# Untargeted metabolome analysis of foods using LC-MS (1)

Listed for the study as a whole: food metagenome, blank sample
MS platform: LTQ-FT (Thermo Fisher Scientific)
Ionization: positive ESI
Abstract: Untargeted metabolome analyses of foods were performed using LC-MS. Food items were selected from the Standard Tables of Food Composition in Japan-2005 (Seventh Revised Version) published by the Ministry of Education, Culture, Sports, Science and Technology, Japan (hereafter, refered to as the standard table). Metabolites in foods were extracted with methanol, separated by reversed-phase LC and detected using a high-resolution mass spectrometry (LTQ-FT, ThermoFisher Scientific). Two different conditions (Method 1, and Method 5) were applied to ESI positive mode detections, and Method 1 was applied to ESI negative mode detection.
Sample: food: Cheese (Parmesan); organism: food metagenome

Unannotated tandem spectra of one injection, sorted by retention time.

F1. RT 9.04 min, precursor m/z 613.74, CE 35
595.57|100

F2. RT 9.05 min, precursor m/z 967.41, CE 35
497.16|100, 793.67|71

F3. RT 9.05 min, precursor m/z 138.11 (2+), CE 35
129.51|100

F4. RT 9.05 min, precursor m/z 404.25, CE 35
147.13|4, 210.14|2, 240.18|35, 258.03|21, 259.06|3, 276.16|38, 278.52|6, 351.28|3, 358.75|4, 368.24|3, 386.37|100, 387.29|8, 395.93|7

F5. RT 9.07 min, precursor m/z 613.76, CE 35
389.36|15, 505.07|77, 524.62|73, 559.56|100, 567.18|32, 568.07|91, 572.97|50, 581.95|73, 590.43|93

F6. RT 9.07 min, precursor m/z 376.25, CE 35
129.05|8, 212.23|12, 230.23|32, 248.20|39, 257.13|5, 322.60|5, 340.33|6, 353.21|3, 358.23|100, 360.92|4

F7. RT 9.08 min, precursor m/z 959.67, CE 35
936.29|100, 959.85|14

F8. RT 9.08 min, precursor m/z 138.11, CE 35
129.49|100

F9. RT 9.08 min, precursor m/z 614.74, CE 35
314.18|17, 340.36|22, 450.11|24, 487.25|44, 491.70|27, 511.80|93, 520.81|70, 523.73|21, 539.52|22, 568.33|14, 569.99|76, 575.38|33, 591.55|97, 602.70|100

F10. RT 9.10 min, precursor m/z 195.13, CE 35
147.05|6, 163.52|2, 169.37|2, 172.63|3, 177.75|22, 186.55|100, 187.21|13

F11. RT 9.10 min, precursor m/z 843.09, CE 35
366.28|46, 477.29|14, 624.86|25, 680.75|12, 681.54|10, 740.61|25, 790.40|31, 813.31|100

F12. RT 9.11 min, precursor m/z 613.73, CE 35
591.73|40, 601.71|100

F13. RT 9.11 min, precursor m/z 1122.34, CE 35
467.03|28, 678.27|7, 766.07|17, 790.10|61, 870.35|16, 891.13|18, 990.09|100, 991.02|40, 1081.50|37

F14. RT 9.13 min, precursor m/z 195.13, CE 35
129.07|2, 147.07|6, 172.53|3, 177.52|15, 178.19|8, 186.65|100

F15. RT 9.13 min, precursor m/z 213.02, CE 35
153.12|3, 166.84|100, 171.74|21, 176.97|2, 181.63|4, 189.87|7, 192.12|8, 195.24|18, 196.17|3, 204.73|22

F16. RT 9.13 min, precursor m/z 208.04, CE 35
129.32|6, 131.16|3, 133.14|4, 146.19|3, 147.22|4, 148.17|3, 149.03|2, 150.68|4, 152.14|7, 154.12|3, 162.06|4, 163.12|6, 166.98|14, 176.54|3, 178.33|2, 185.03|5, 185.74|10, 187.57|8, 189.81|6, 193.70|3, 196.56|4, 198.86|100, 199.67|8, 206.53|4

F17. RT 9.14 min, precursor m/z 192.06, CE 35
99.75|7, 110.86|4, 145.91|6, 147.10|100, 149.90|4, 150.85|42, 153.76|8, 156.25|18, 163.08|16, 164.00|22, 168.65|17, 171.35|24, 174.34|29, 175.37|4, 177.35|10, 179.60|5, 182.38|38, 183.02|7, 183.66|20, 186.11|12

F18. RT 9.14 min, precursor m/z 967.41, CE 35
852.64|39, 920.79|100

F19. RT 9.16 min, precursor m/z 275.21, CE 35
83.96|3, 128.98|45, 130.01|6, 147.00|35, 239.18|6, 240.25|8, 257.21|100, 258.28|13

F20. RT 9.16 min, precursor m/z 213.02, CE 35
166.83|100, 171.81|14, 184.47|3, 194.52|2, 195.13|7, 204.56|8, 205.18|16, 206.31|3

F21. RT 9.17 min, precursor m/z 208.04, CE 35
90.87|2, 122.93|3, 132.84|2, 146.15|3, 146.89|4, 147.83|3, 152.09|3, 166.91|20, 171.97|4, 177.08|20, 177.69|16, 185.71|26, 186.88|4, 187.67|11, 190.14|19, 193.13|9, 194.32|8, 196.46|3, 199.02|100, 199.65|14, 201.74|14, 202.68|7, 207.85|3

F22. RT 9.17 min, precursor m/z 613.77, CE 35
235.97|5, 540.75|27, 559.20|15, 566.96|18, 568.24|22, 573.04|5, 577.33|22, 581.63|10, 583.93|39, 585.80|28, 590.63|78, 598.66|63, 600.90|100

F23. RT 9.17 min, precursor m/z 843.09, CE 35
521.33|100

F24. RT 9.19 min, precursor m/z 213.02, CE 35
166.72|100, 171.88|12, 195.07|11, 196.08|2, 201.31|5, 204.24|6, 205.16|13

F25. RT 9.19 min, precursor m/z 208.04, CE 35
134.12|4, 152.08|5, 167.06|6, 171.78|6, 177.12|9, 181.22|2, 185.67|51, 187.55|11, 190.13|9, 192.66|2, 194.15|11, 196.57|2, 198.98|100, 199.68|4, 202.31|3

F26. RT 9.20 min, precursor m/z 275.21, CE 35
83.90|3, 128.97|44, 130.04|9, 147.01|30, 222.24|2, 229.19|2, 239.17|3, 240.20|7, 257.20|100, 258.20|12

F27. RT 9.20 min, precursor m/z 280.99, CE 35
239.82|100, 257.55|3

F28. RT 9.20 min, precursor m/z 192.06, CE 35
85.04|8, 126.39|6, 129.18|5, 129.85|5, 146.10|4, 147.13|28, 156.03|65, 156.77|32, 164.20|4, 168.74|15, 172.03|10, 174.05|8, 176.94|46, 177.79|100, 182.80|67, 183.58|32, 185.20|10

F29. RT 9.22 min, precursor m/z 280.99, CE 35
239.81|100, 257.69|6

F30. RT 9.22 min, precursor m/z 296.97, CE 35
182.89|2, 251.12|3, 252.59|2, 253.25|2, 255.28|11, 255.90|100, 273.48|8, 274.42|15, 279.30|3, 281.97|3, 283.20|4, 287.34|3, 288.56|6

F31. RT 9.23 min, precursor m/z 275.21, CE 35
83.94|2, 128.96|40, 129.99|7, 147.11|23, 222.10|5, 233.94|2, 239.29|5, 240.26|7, 257.23|100, 258.14|13

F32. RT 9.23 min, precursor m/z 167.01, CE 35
125.82|100, 146.35|2

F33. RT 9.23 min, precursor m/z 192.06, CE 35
129.14|5, 137.15|17, 150.90|5, 156.11|60, 163.16|4, 165.07|20, 166.21|15, 168.75|20, 174.09|5, 177.69|100, 180.23|5, 183.13|28, 186.51|8

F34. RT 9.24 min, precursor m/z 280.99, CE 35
239.80|100, 257.55|5

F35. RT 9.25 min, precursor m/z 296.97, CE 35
182.88|3, 252.62|2, 255.79|100, 273.26|2, 274.45|11

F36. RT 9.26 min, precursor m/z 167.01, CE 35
125.81|100

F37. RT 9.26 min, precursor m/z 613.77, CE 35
377.31|56, 497.96|13, 499.58|25, 516.84|19, 541.27|39, 549.32|35, 558.84|54, 567.02|100, 568.31|29, 571.10|14, 583.79|43, 586.11|45, 590.23|22, 590.89|10, 596.00|25

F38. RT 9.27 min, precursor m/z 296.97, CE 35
183.07|3, 251.19|3, 253.28|2, 255.77|100, 274.32|15, 279.27|4, 282.24|2, 283.27|6

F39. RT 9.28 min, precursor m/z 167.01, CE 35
125.86|100

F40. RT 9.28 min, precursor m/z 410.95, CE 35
265.22|3, 282.55|2, 283.28|2, 293.30|3, 296.54|3, 297.16|14, 314.56|2, 337.20|3, 345.55|2, 348.08|7, 351.38|2, 365.23|100, 367.00|6, 383.24|8, 384.29|3, 388.05|7, 393.31|20, 402.59|2

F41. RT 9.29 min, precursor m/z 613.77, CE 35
215.15|14, 396.39|37, 415.23|24, 421.20|25, 484.01|18, 497.25|11, 499.26|10, 500.83|12, 523.96|20, 530.44|19, 566.99|54, 567.74|60, 568.39|23, 572.87|17, 577.47|59, 581.18|82, 581.83|56, 585.26|43, 590.21|93, 591.10|98, 595.13|26, 595.92|13, 597.61|100, 601.35|42

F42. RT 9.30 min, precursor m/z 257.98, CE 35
84.14|2, 129.04|10, 143.25|5, 195.16|3, 199.02|100, 200.19|6, 209.67|6, 211.92|12, 216.91|39, 221.66|3, 222.28|3, 234.32|6, 235.14|9, 238.97|3, 240.00|28, 241.11|4, 242.55|7, 243.67|11, 248.71|25, 249.42|24

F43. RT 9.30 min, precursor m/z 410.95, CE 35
240.10|2, 253.28|3, 265.00|3, 283.26|4, 296.92|21, 298.11|3, 314.84|4, 353.01|3, 365.25|100, 366.13|4, 367.40|9, 383.00|6, 387.20|3, 393.30|20, 396.54|2

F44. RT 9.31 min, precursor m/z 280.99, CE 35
180.21|2, 236.32|3, 237.05|3, 239.52|3, 241.80|100, 259.75|19, 264.82|5, 268.29|4, 269.23|3, 273.27|9

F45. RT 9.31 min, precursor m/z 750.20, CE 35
243.08|20, 281.38|23, 437.24|35, 556.19|18, 619.68|20, 620.67|20, 636.23|14, 637.13|8, 671.40|33, 695.15|26, 709.59|15, 717.48|56, 722.56|73, 726.76|11, 732.18|100, 735.83|62

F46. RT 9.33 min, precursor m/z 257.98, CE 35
198.86|100, 211.97|11, 213.23|3, 214.88|2, 216.93|32, 234.27|4, 235.04|7, 239.17|2, 240.11|12, 242.66|5, 243.48|6, 248.67|15, 258.00|3

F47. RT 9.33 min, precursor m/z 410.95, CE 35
248.97|2, 265.38|3, 267.74|3, 283.31|5, 295.10|4, 297.05|26, 314.88|5, 320.24|4, 331.90|2, 337.11|2, 347.30|6, 365.22|100, 367.16|10, 376.29|3, 382.76|6, 383.46|4, 387.83|6, 393.38|26, 398.00|2, 401.87|5

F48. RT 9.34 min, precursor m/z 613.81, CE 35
156.51|5, 214.82|7, 248.32|8, 280.24|13, 498.91|30, 499.88|10, 505.22|13, 516.11|11, 526.99|6, 539.99|20, 540.84|37, 542.09|28, 549.45|24, 567.31|100, 569.04|18, 569.80|6, 572.35|30, 586.03|46, 590.26|22, 591.02|19, 591.70|42, 595.11|29, 596.12|26

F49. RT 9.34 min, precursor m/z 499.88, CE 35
325.40|14, 367.34|7, 370.48|29, 371.09|49, 384.97|43, 386.07|24, 387.07|17, 403.18|6, 426.73|62, 428.31|50, 442.93|30, 454.00|26, 457.63|9, 458.88|9, 459.86|8, 467.67|13, 471.03|10, 472.99|61, 476.73|75, 478.41|65, 481.25|100, 482.71|51, 485.60|35, 490.48|55, 499.90|17

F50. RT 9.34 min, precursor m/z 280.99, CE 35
109.09|2, 111.02|2, 163.02|5, 225.16|3, 226.28|3, 236.64|6, 238.21|3, 241.93|100, 247.11|4, 250.27|3, 255.01|4, 259.44|24, 260.40|5, 261.41|2, 264.37|5, 265.47|13, 266.12|4, 268.11|5, 273.47|18, 274.49|6, 275.21|2, 276.68|4

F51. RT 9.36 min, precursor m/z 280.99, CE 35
94.91|2, 133.14|3, 178.02|3, 195.67|3, 205.29|3, 225.26|11, 226.11|7, 235.05|4, 236.54|3, 237.17|5, 240.49|4, 241.93|100, 244.76|4, 247.11|4, 255.01|12, 259.38|26, 260.11|18, 262.14|11, 264.77|12, 265.49|5, 267.71|7, 268.36|5, 269.26|4, 270.94|3, 273.30|12, 273.96|17, 277.80|4
